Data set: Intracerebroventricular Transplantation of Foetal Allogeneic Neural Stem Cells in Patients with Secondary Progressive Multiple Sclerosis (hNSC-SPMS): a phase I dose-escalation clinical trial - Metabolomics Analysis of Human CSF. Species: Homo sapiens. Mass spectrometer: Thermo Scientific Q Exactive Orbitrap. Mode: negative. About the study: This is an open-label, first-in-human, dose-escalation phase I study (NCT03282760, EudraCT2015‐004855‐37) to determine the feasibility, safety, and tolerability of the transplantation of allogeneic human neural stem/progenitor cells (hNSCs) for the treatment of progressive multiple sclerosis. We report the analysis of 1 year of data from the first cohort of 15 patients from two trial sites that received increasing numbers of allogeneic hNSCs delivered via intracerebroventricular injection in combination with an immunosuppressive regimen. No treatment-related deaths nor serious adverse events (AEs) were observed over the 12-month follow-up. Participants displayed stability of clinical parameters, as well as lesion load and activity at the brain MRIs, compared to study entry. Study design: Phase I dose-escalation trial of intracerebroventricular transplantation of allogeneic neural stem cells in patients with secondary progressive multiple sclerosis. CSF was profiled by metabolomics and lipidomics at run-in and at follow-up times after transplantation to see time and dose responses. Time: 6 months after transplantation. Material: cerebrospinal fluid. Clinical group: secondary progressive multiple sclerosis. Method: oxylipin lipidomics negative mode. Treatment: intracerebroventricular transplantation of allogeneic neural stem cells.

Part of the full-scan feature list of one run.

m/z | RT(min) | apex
588.3310 | 4.62 | 8.4e4
316.0569 | 4.62 | 6.3e4
425.0712 | 4.62 | 5.8e4
317.0542 | 4.62 | 5.1e4
301.0406 | 4.62 | 4.3e4
159.8929 | 4.62 | 4.1e4
434.0119 | 4.62 | 3.9e4
173.1174 | 4.62 | 3.8e4
411.1578 | 4.62 | 3.6e4
424.0741 | 4.62 | 3.3e4
732.1772 | 4.62 | 3.1e4
365.0347 | 4.62 | 2.9e4
256.2361 | 4.62 | 2.7e4
215.1284 | 4.62 | 2.6e4
291.0161 | 4.62 | 2.4e4
655.1595 | 4.63 | 2.5e5
433.0119 | 4.63 | 8.1e4
479.0175 | 4.63 | 4.9e4
146.9819 | 4.63 | 4.8e4
524.2782 | 4.63 | 4.0e4
645.1303 | 4.63 | 3.3e4
159.1017 | 4.63 | 3.2e4
233.0280 | 4.63 | 2.8e4
187.1333 | 4.63 | 2.7e4
270.2155 | 4.63 | 2.6e4
164.8946 | 4.63 | 2.5e4
199.1697 | 4.63 | 2.5e4
127.0388 | 4.63 | 2.0e4
201.1490 | 4.63 | 2.0e4
117.0179 | 4.63 | 2.8e4
789.1450 | 4.63 | 2.3e4
759.0435 | 4.64 | 6.6e4
576.9972 | 4.64 | 5.7e4
683.0929 | 4.64 | 3.7e4
663.0565 | 4.64 | 2.9e4
159.0085 | 4.64 | 2.2e4
746.1389 | 4.64 | 2.1e4
645.0660 | 4.65 | 2.6e5
418.9584 | 4.65 | 1.4e5
667.0483 | 4.65 | 1.3e5
689.0928 | 4.65 | 8.7e4
205.1592 | 4.65 | 6.4e4
731.1773 | 4.65 | 5.9e4
581.0499 | 4.65 | 4.3e4
662.0559 | 4.65 | 4.3e4
227.1649 | 4.65 | 4.2e4
713.0531 | 4.65 | 3.3e4
204.9399 | 4.65 | 2.4e4
564.3573 | 4.65 | 2.2e4
735.0356 | 4.65 | 2.0e4
569.0673 | 4.65 | 2.0e4
283.2644 | 4.65 | 5.7e4
169.0972 | 4.65 | 3.0e4
182.0815 | 4.65 | 2.3e4
564.3310 | 4.67 | 1.2e5
185.0813 | 4.67 | 2.1e4
573.0908 | 4.67 | 1.8e5
323.1901 | 4.67 | 5.0e4
143.0451 | 4.67 | 4.4e4
403.0921 | 4.67 | 4.3e4
449.0978 | 4.67 | 3.1e4
627.1462 | 4.67 | 3.0e4
108.0441 | 4.67 | 2.9e4
144.0655 | 4.67 | 2.3e4
284.9919 | 4.67 | 2.2e4
583.1194 | 4.68 | 2.8e5
241.0388 | 4.68 | 2.0e5
537.1141 | 4.68 | 4.5e4
164.0820 | 4.68 | 4.1e4
379.1892 | 4.68 | 3.4e4
107.0237 | 4.68 | 3.0e4
242.0378 | 4.68 | 2.9e4
335.1901 | 4.68 | 2.2e4
282.9951 | 4.68 | 1.4e5
399.2752 | 4.68 | 2.8e4
507.0495 | 4.68 | 2.5e4
527.0206 | 4.69 | 6.5e4
506.0515 | 4.69 | 3.5e4
161.8931 | 4.69 | 2.6e4
495.0490 | 4.70 | 3.1e5
299.2592 | 4.70 | 1.7e5
449.0435 | 4.70 | 1.2e5
485.0201 | 4.70 | 6.6e4
223.3755 | 4.70 | 2.0e4
560.3804 | 4.70 | 2.0e4
160.8917 | 4.70 | 3.8e4
367.2452 | 4.70 | 2.2e4
259.1190 | 4.71 | 3.8e4
493.0697 | 4.72 | 1.9e5
393.1719 | 4.72 | 1.7e5
162.8925 | 4.72 | 5.9e4
389.0411 | 4.72 | 5.7e4
450.0621 | 4.72 | 4.9e4
483.0409 | 4.72 | 4.6e4
327.2541 | 4.72 | 3.0e4
461.1586 | 4.72 | 2.8e4
134.8935 | 4.72 | 2.2e4
463.2339 | 4.73 | 6.0e4
361.1668 | 4.73 | 5.4e4
383.1429 | 4.73 | 4.3e4
512.2369 | 4.73 | 2.3e4
199.0970 | 4.73 | 2.3e4
227.2013 | 4.74 | 2.0e4
499.0721 | 4.74 | 5.2e4
653.3019 | 4.74 | 4.2e4
509.1003 | 4.74 | 3.3e4
367.2162 | 4.74 | 2.7e4
333.1380 | 4.75 | 3.9e4
379.1434 | 4.75 | 2.7e4
164.8198 | 4.75 | 2.3e4
156.8939 | 4.76 | 4.0e4
451.0228 | 4.77 | 3.8e4
116.9196 | 4.77 | 3.6e4
559.0389 | 4.77 | 3.3e4
295.0317 | 4.77 | 2.5e4
567.4378 | 4.78 | 3.1e5
659.1182 | 4.78 | 1.5e5
271.2280 | 4.78 | 1.1e5
525.0410 | 4.78 | 9.1e4
649.0889 | 4.78 | 6.9e4
434.9911 | 4.78 | 3.4e4
595.1000 | 4.78 | 3.1e4
571.0468 | 4.78 | 2.2e4
613.1128 | 4.78 | 2.0e4
635.4255 | 4.78 | 4.1e4
585.4487 | 4.78 | 2.8e4
339.2904 | 4.79 | 7.2e4
583.0290 | 4.79 | 3.0e4
493.1241 | 4.80 | 1.6e5
685.1157 | 4.80 | 1.2e5
443.0630 | 4.80 | 6.3e4
477.0748 | 4.80 | 6.1e4
314.0417 | 4.80 | 4.8e4
359.0475 | 4.80 | 4.7e4
471.0803 | 4.80 | 3.7e4
743.1398 | 4.80 | 7.5e4
137.0709 | 4.80 | 5.0e4
149.0709 | 4.80 | 3.7e4
313.0423 | 4.81 | 2.6e5
407.0857 | 4.81 | 2.2e5
387.0609 | 4.81 | 1.2e5
671.4162 | 4.81 | 9.1e4
613.0756 | 4.81 | 3.0e5
433.0114 | 4.81 | 2.0e5
527.0198 | 4.82 | 2.9e5
551.1473 | 4.82 | 2.5e5
227.0037 | 4.82 | 2.0e5
147.0291 | 4.82 | 1.8e5
284.0852 | 4.82 | 1.5e5
286.0653 | 4.82 | 1.4e5
118.9608 | 4.82 | 3.3e5
210.0658 | 4.82 | 3.0e5
221.0485 | 4.82 | 2.7e5
165.2629 | 4.82 | 2.4e5
511.1167 | 4.82 | 2.4e5
223.6786 | 4.82 | 2.3e5
224.6719 | 4.82 | 1.9e5
239.6704 | 4.82 | 1.7e5
207.0868 | 4.82 | 1.6e5
225.7566 | 4.82 | 1.1e5
449.0440 | 4.82 | 1.0e5
222.3162 | 4.82 | 9.9e4
192.9803 | 4.83 | 1.5e5
307.0348 | 4.83 | 1.3e5
133.9847 | 4.83 | 1.3e5
168.0434 | 4.83 | 1.3e5
158.9775 | 4.83 | 1.3e5
179.0193 | 4.83 | 1.1e5
137.0263 | 4.83 | 2.2e5
431.0325 | 4.83 | 1.8e5
169.0335 | 4.83 | 1.7e5
242.0386 | 4.83 | 1.6e5
226.0067 | 4.84 | 2.4e5
554.1273 | 4.84 | 2.3e5
267.0539 | 4.84 | 1.5e5
103.0386 | 4.84 | 1.4e5
287.0614 | 4.84 | 1.3e5
127.0500 | 4.84 | 1.2e5
109.0394 | 4.84 | 1.1e5
120.0554 | 4.84 | 6.3e4
357.0139 | 4.84 | 2.4e5
377.0387 | 4.84 | 2.4e5
347.0110 | 4.84 | 2.3e5
503.0665 | 4.84 | 2.2e5
282.9946 | 4.84 | 2.0e5
344.0517 | 4.84 | 1.9e5
159.9746 | 4.84 | 1.7e5
526.0900 | 4.84 | 1.5e5
511.2335 | 4.84 | 1.2e5
106.0397 | 4.84 | 1.1e5
730.1793 | 4.85 | 8.5e4
388.0977 | 4.85 | 7.8e4
108.0441 | 4.85 | 4.1e4
164.8207 | 4.87 | 2.9e5
423.0739 | 4.87 | 1.9e5
300.0433 | 4.87 | 1.4e5
148.8204 | 4.87 | 1.4e5
614.0756 | 4.87 | 8.5e4
224.6753 | 4.87 | 6.8e4
222.3180 | 4.87 | 5.4e4
146.9819 | 4.87 | 5.3e4
239.1597 | 4.87 | 4.9e4
138.0549 | 4.87 | 4.6e4
658.1581 | 4.87 | 3.4e4
315.0579 | 4.87 | 2.8e5
505.0517 | 4.87 | 1.1e5
659.0270 | 4.87 | 1.0e5
447.3328 | 4.87 | 9.3e4
305.2156 | 4.87 | 9.1e4
425.0708 | 4.87 | 9.1e4
599.0599 | 4.87 | 6.3e4
731.0661 | 4.87 | 5.2e4
180.9723 | 4.87 | 4.9e4
101.9323 | 4.87 | 4.3e4
145.0858 | 4.87 | 4.1e4
143.0702 | 4.88 | 5.8e4
160.8917 | 4.88 | 4.9e4
595.1213 | 4.88 | 4.5e4
159.0652 | 4.88 | 4.0e4
185.0811 | 4.88 | 3.9e4
114.9327 | 4.88 | 3.2e4
133.0395 | 4.88 | 3.2e4
201.1489 | 4.88 | 3.2e4
218.9821 | 4.88 | 3.1e4
269.1509 | 4.88 | 3.1e4
187.1332 | 4.88 | 2.9e4
151.0865 | 4.88 | 2.4e4
301.0232 | 4.89 | 9.5e4
299.2587 | 4.89 | 6.8e4
653.3013 | 4.89 | 5.2e4
187.0968 | 4.89 | 5.2e4
429.2971 | 4.89 | 4.3e4
596.1217 | 4.89 | 3.1e4
587.9881 | 4.89 | 2.9e4
127.0368 | 4.89 | 2.6e4
161.0446 | 4.89 | 2.6e4
300.0255 | 4.89 | 1.6e5
249.1493 | 4.89 | 5.1e4
512.2368 | 4.89 | 3.5e4
509.0639 | 4.89 | 3.5e4
158.8921 | 4.89 | 3.0e4
204.9399 | 4.89 | 2.3e4
483.0406 | 4.90 | 9.8e4
162.8925 | 4.90 | 6.1e4
451.0585 | 4.90 | 4.8e4
485.0377 | 4.90 | 4.4e4
411.1579 | 4.90 | 3.7e4
257.2122 | 4.90 | 2.6e4
359.0110 | 4.90 | 2.3e4
571.1116 | 4.90 | 2.3e4
416.9803 | 4.90 | 2.0e4
646.1324 | 4.90 | 2.0e4
173.0810 | 4.91 | 4.0e4
520.3848 | 4.91 | 3.3e4
134.0460 | 4.91 | 2.7e4
414.3225 | 4.91 | 2.1e4
597.0809 | 4.91 | 2.2e5
566.3463 | 4.91 | 5.5e4
121.0394 | 4.91 | 4.3e4
723.1086 | 4.91 | 2.5e4
369.3009 | 4.92 | 5.4e4
157.0972 | 4.92 | 3.2e4
447.3328 | 4.93 | 3.0e4
139.0501 | 4.93 | 2.0e4
201.1126 | 4.93 | 2.0e4
467.1235 | 4.93 | 6.5e4
151.0501 | 4.93 | 4.5e4
156.8938 | 4.93 | 4.1e4
105.0444 | 4.93 | 2.4e4
337.2057 | 4.94 | 3.0e5
169.0972 | 4.94 | 3.3e4
499.0720 | 4.94 | 3.2e5
301.0057 | 4.94 | 3.2e5
509.1004 | 4.94 | 2.9e5
419.0507 | 4.94 | 2.4e5
441.0326 | 4.94 | 1.8e5
343.0526 | 4.94 | 1.6e5
228.9657 | 4.94 | 1.2e5
553.1270 | 4.94 | 1.1e5
302.0049 | 4.94 | 6.9e4
271.0130 | 4.94 | 6.7e4
377.0380 | 4.94 | 6.5e4
608.3183 | 4.94 | 5.9e4
303.0022 | 4.94 | 4.9e4
480.3092 | 4.94 | 4.6e4
530.3022 | 4.94 | 4.4e4
491.0901 | 4.94 | 4.3e4
347.0112 | 4.94 | 3.9e4
503.0663 | 4.94 | 3.7e4
567.1422 | 4.94 | 3.6e4
192.9280 | 4.94 | 2.9e4
526.0906 | 4.94 | 2.7e4
525.0598 | 4.94 | 2.5e4
639.0336 | 4.94 | 2.0e4
595.1006 | 4.94 | 2.0e4
645.0657 | 4.95 | 2.2e5
635.0364 | 4.95 | 7.5e4
509.0088 | 4.95 | 7.0e4
347.2440 | 4.95 | 6.6e4
667.0477 | 4.95 | 3.4e4
418.9586 | 4.95 | 3.1e4
541.0364 | 4.95 | 2.4e4
341.2696 | 4.96 | 2.6e4
409.1359 | 4.96 | 2.6e4
567.4379 | 4.96 | 3.1e5
583.0288 | 4.96 | 7.4e4
585.4488 | 4.96 | 2.4e4
635.4254 | 4.97 | 5.4e4
216.1236 | 4.97 | 3.0e4
269.2122 | 4.97 | 1.4e5
627.4956 | 4.97 | 2.7e4
159.1016 | 4.97 | 2.4e4
249.9780 | 4.97 | 2.3e4
407.1873 | 4.98 | 1.2e5
222.6831 | 4.98 | 6.2e4
238.6774 | 4.98 | 3.9e4
397.1584 | 4.98 | 2.8e4
475.1748 | 4.98 | 2.0e4
299.0507 | 4.99 | 2.6e4
229.1439 | 4.99 | 2.6e4
597.0809 | 5.00 | 2.0e5
472.3279 | 5.00 | 4.6e4
633.0578 | 5.00 | 2.5e4
309.0835 | 5.00 | 2.2e4
423.0740 | 5.01 | 1.4e5
643.0863 | 5.01 | 5.6e4
499.0721 | 5.01 | 2.9e5
441.0326 | 5.01 | 2.4e5
307.1951 | 5.01 | 4.5e4
526.0906 | 5.01 | 3.5e4
477.1291 | 5.01 | 3.1e4
237.0436 | 5.01 | 2.2e4
416.9803 | 5.01 | 2.2e4
253.0750 | 5.01 | 2.1e4
463.0955 | 5.02 | 3.2e5
343.0526 | 5.02 | 2.7e5
228.9658 | 5.02 | 2.0e5
381.2316 | 5.02 | 1.7e5
271.0131 | 5.02 | 1.1e5
553.1272 | 5.02 | 9.6e4
302.0049 | 5.02 | 9.0e4
377.0378 | 5.02 | 7.6e4
593.4538 | 5.02 | 7.3e4
248.9601 | 5.02 | 6.9e4
303.0023 | 5.02 | 6.1e4
347.0112 | 5.02 | 5.7e4
727.4431 | 5.02 | 5.6e4
359.0106 | 5.02 | 3.2e4
229.9652 | 5.02 | 3.2e4
503.0667 | 5.02 | 2.7e4
408.1907 | 5.02 | 2.4e4
391.0920 | 5.02 | 2.3e4
163.0867 | 5.02 | 2.2e4
283.9946 | 5.02 | 2.0e4
544.3855 | 5.02 | 1.2e5
347.2439 | 5.02 | 1.0e5
299.2017 | 5.02 | 8.5e4
431.0326 | 5.02 | 7.3e4
227.2012 | 5.02 | 6.8e4
241.1807 | 5.02 | 4.5e4
323.2204 | 5.02 | 4.4e4
256.2361 | 5.02 | 4.2e4
452.2780 | 5.02 | 3.3e4
446.1610 | 5.02 | 2.6e4
351.2517 | 5.02 | 2.4e4
551.1117 | 5.02 | 2.4e4
367.1889 | 5.02 | 2.2e4
241.2168 | 5.02 | 2.1e4
566.3464 | 5.03 | 3.1e5
226.0063 | 5.03 | 2.1e5
227.0040 | 5.03 | 1.7e5
224.0321 | 5.03 | 1.1e5
283.2643 | 5.03 | 1.0e5
463.2339 | 5.03 | 5.9e4
137.0708 | 5.03 | 4.8e4
634.3339 | 5.03 | 4.1e4
451.0588 | 5.03 | 3.9e4
337.2151 | 5.03 | 3.5e4
506.3246 | 5.03 | 3.3e4
556.3178 | 5.03 | 2.8e4
557.3362 | 5.03 | 2.4e4
160.9726 | 5.03 | 2.3e4
165.0657 | 5.03 | 2.3e4
565.0186 | 5.03 | 2.1e4
483.0407 | 5.04 | 1.4e5
292.9867 | 5.04 | 2.1e4
647.1096 | 5.04 | 2.8e5
653.4062 | 5.04 | 8.7e4
307.0471 | 5.04 | 6.7e4
159.0085 | 5.04 | 3.4e4
674.1285 | 5.04 | 3.3e4
513.3098 | 5.04 | 2.9e4
429.2856 | 5.04 | 2.9e4
509.1003 | 5.05 | 1.4e5
425.2579 | 5.05 | 1.1e5
613.0750 | 5.05 | 9.7e4
469.2838 | 5.05 | 5.7e4
233.0279 | 5.05 | 4.2e4
291.0160 | 5.05 | 3.6e4
356.1867 | 5.05 | 3.2e4
